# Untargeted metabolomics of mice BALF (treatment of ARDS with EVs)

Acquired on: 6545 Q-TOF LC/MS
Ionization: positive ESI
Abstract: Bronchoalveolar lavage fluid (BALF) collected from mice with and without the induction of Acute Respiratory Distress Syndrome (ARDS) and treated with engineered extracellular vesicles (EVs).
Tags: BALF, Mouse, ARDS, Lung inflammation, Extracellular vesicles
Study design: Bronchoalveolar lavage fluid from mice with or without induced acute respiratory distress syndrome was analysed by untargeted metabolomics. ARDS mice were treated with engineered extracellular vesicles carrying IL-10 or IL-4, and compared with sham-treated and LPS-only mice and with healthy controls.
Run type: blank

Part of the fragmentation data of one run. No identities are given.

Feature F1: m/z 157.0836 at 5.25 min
56.964 336
92.948 695
120.958 271
121.006 999
140.007 668
140.075 31

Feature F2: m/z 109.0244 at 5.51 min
76.928 93
76.997 167
79.014 106
80.966 68
80.991 39
83.995 34
84.959 74
92.984 155
95.007 42
109.025 999

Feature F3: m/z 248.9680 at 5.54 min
84.960 999
129.017 559
169.142 336
182.936 860
198.937 802
198.988 466
212.949 773
216.937 414
220.890 383
230.955 732

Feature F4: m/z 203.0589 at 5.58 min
83.020 63
143.019 37
152.980 200
156.953 39
156.979 29
166.996 37
170.923 93
170.990 645
185.006 999
203.060 912

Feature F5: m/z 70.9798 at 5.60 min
50.001 24
70.980 999

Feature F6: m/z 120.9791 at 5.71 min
55.053 41
70.977 30
84.960 468
88.954 999
89.017 28
92.962 44
93.012 253
102.970 427
103.007 375
120.979 251

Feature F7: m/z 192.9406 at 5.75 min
84.959 999
85.966 107
111.008 128
128.968 166
131.007 193
131.022 142
138.935 112
148.952 110
161.021 199
172.936 130

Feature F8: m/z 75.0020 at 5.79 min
62.989 999

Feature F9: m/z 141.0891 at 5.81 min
76.997 360
77.943 950
78.983 492
79.013 522
82.960 999
95.005 791
100.957 598
122.021 873
126.967 847
134.943 939

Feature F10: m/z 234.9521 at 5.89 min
84.960 606
100.969 153
105.906 184
145.017 134
170.935 635
187.908 164
188.944 249
198.935 260
203.059 148
216.940 999

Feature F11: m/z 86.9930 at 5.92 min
57.032 142
58.955 38
68.982 866
86.993 999

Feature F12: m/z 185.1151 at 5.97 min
88.952 196
102.941 116
120.952 235
122.968 999
132.974 123
136.984 770
152.979 532
166.993 572
167.010 257
185.116 172

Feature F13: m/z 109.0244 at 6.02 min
59.008 33
72.010 29
76.997 10
79.013 117
92.983 202
107.010 73
109.025 999

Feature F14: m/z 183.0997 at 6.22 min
68.981 406
84.962 356
103.016 623
108.959 308
132.902 325
133.024 999
136.932 530
146.968 297
150.987 292
165.022 375

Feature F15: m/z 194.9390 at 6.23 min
84.958 604
130.966 403
148.956 386
162.902 311
162.936 632
162.992 980
163.014 475
169.924 615
176.976 475
194.936 999

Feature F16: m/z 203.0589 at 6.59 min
84.960 125
128.985 38
136.983 25
139.928 70
152.982 50
166.996 117
170.989 619
185.006 999
185.063 31
203.058 890

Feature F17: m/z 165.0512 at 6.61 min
56.942 550
86.955 688
88.968 999
100.932 970
102.970 704
103.014 948
117.030 861
132.902 699
133.025 578
147.004 593

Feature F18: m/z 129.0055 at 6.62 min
56.943 249
68.983 236
68.997 101
79.014 181
82.961 90
83.008 282
84.960 430
85.025 133
97.004 999
111.018 71

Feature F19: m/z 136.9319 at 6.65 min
84.956 62
90.948 76
103.031 125
118.951 101
118.981 68
119.009 431
119.055 28
120.980 87
129.015 33
136.934 999

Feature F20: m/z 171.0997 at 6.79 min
84.959 142
104.959 250
120.952 276
121.006 417
122.969 999
135.022 214
138.964 371
140.969 167
152.979 581
153.030 135

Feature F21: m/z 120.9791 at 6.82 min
72.988 56
84.960 271
88.953 999
88.981 42
91.035 42
93.013 350
102.970 260
103.004 130
103.037 94
120.978 192

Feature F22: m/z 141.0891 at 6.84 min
72.936 185
76.929 170
76.998 999
78.962 405
79.014 403
81.966 179
82.960 225
109.022 137
116.928 111
123.004 420

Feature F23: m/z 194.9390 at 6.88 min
60.080 111
61.038 77
84.960 999
103.014 97
130.945 128
133.007 120
136.046 101
144.941 122
147.017 67
148.958 146

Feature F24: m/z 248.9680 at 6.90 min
191.017 448
198.935 318
203.054 314
216.981 217
217.120 283
230.885 610
230.960 790
232.897 447
232.924 885
248.969 999

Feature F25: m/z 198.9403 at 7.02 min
84.959 848
120.953 251
127.916 286
138.962 314
148.952 438
150.964 999
154.952 516
162.936 391
166.938 315
166.959 376

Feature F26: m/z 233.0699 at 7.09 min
70.980 552
84.960 343
86.955 210
129.022 522
140.912 196
154.978 182
182.915 224
187.065 999
196.926 191
233.071 341

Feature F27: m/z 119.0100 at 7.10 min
62.982 44
84.960 93
86.958 223
88.952 41
90.984 80
100.930 34
101.009 999
102.967 32
109.969 55
119.012 210

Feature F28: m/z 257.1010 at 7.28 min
84.960 710
116.933 348
152.978 387
178.914 691
192.937 368
193.049 410
213.033 376
220.940 344
238.875 559
257.099 999

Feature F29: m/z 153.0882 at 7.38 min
84.961 116
88.952 999
89.017 103
90.995 325
93.013 225
104.957 187
105.010 379
121.005 338
122.970 440
135.029 101

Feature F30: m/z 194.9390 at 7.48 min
56.966 101
58.066 75
59.068 44
84.960 999
114.989 44
130.948 59
133.004 40
135.100 59
148.956 131
167.936 44

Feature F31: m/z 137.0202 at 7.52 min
88.998 97
90.946 44
92.965 45
105.017 76
108.983 87
118.924 90
118.953 59
118.988 73
119.010 653
137.021 999

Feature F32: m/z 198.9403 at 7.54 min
84.960 999
88.950 120
135.021 118
137.026 125
150.966 586
151.003 199
166.957 290
166.995 131
180.972 119
184.901 131

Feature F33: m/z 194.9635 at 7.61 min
84.960 96
109.028 143
116.988 190
162.935 120
162.992 246
175.000 84
176.954 225
176.987 104
177.030 425
194.964 999

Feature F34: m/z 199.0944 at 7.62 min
84.959 999
120.950 289
124.940 226
150.912 294
150.961 356
151.000 328
166.960 400
167.049 216
180.972 559
199.093 261

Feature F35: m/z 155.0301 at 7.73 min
64.995 113
75.002 110
76.997 181
84.959 96
92.993 282
95.008 999
97.067 70
113.017 75
123.001 134
124.966 220

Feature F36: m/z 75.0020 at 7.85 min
50.972 270
50.999 21
60.965 215
61.000 10
65.956 380
65.976 430
66.014 16
75.002 999

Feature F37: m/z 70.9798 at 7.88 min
70.980 153
71.049 999
71.095 16
71.158 16
71.313 11

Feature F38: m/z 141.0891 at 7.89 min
58.066 166
58.962 143
76.928 345
78.982 112
79.014 999
84.960 175
92.990 97
99.081 97
107.009 156
109.025 138

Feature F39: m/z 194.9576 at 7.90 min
84.958 366
116.987 430
130.966 342
144.937 219
144.954 226
148.957 643
162.992 999
163.012 243
176.954 246
178.975 328

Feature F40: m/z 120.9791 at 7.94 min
63.002 146
70.980 192
70.988 160
75.003 328
84.960 439
88.952 999
89.018 164
93.015 108
102.996 141
103.037 127

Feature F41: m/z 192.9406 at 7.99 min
52.947 106
84.960 999
123.005 70
128.965 112
131.006 77
132.986 73
160.940 56
160.984 129
161.017 93
192.940 60

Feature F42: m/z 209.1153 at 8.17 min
84.959 999
114.990 169
161.038 280
172.935 196
172.954 268
177.091 215
190.942 278
192.141 185
201.126 272
209.117 306

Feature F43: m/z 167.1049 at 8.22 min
58.942 489
84.960 999
88.954 750
105.008 682
106.973 397
116.932 481
118.012 507
132.026 304
136.978 490
137.038 354

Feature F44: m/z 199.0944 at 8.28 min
122.941 37
166.943 37
166.963 36
166.989 41
167.046 93
180.949 66
180.973 98
181.028 25
182.933 28
199.094 999

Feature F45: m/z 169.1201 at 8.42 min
82.959 104
84.961 183
88.998 300
93.073 168
118.920 223
119.009 693
133.024 999
136.931 653
151.034 168
169.118 404

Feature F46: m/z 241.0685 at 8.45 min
81.950 893
84.957 999
98.984 445
130.890 424
145.961 685
170.936 487
194.879 668
208.935 637
211.068 355
231.000 400

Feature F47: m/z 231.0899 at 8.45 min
72.053 51
84.960 999
102.971 85
150.963 52
154.950 146
182.939 87
195.069 135
198.941 110
213.081 171
231.092 176

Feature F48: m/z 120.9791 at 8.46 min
56.942 30
75.026 27
84.959 136
88.953 999
93.013 312
102.971 173
103.007 99
104.955 42
104.995 27
120.980 62

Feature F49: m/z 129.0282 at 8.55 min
64.975 40
84.960 195
85.024 49
97.006 327
100.931 114
100.964 48
109.024 85
111.116 130
119.963 96
129.030 999

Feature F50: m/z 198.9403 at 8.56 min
84.960 999
124.941 165
135.018 186
138.962 263
150.964 663
151.001 268
166.939 144
166.957 541
166.997 180
168.976 163

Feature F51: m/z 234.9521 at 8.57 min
56.963 163
84.958 444
128.934 135
170.938 258
172.936 263
188.948 350
204.092 187
206.936 166
216.943 999
234.949 184

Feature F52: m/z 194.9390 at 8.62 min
58.065 65
84.960 999
130.946 137
130.962 63
144.933 69
147.021 158
148.957 256
163.016 67
176.142 94
177.031 180

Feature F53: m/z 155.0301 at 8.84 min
84.959 117
92.995 23
95.008 45
122.929 33
123.004 999
124.968 36
127.032 42
131.951 47
137.004 24
155.030 623

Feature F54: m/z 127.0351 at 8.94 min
66.981 35
70.981 25
79.012 34
82.960 31
92.988 46
95.009 181
108.990 72
109.023 438
110.946 45
127.034 999

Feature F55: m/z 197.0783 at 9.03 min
56.962 370
84.960 896
120.971 482
139.073 497
147.040 561
164.942 523
164.968 306
178.950 462
178.976 999
197.082 330

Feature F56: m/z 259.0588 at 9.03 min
84.960 855
111.041 610
129.002 605
178.935 999
178.995 422
194.910 415
195.948 860
208.961 608
222.956 414
222.983 550

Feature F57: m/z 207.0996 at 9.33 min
128.988 38
129.972 19
142.981 37
160.990 102
174.992 73
189.005 26
189.943 44
190.945 46
197.954 60
207.098 999

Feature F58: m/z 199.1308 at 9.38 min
84.960 999
106.005 245
120.954 239
124.940 220
135.015 370
138.963 269
152.953 240
166.955 191
180.974 174
199.128 628

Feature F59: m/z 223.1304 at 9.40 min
74.928 416
105.035 386
114.967 493
161.078 403
172.932 999
179.107 305
186.908 299
186.971 622
187.973 683
190.973 409

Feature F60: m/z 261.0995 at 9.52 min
84.959 171
109.102 86
141.023 132
159.032 159
183.070 223
205.038 326
210.929 124
228.968 130
229.075 999
261.101 255
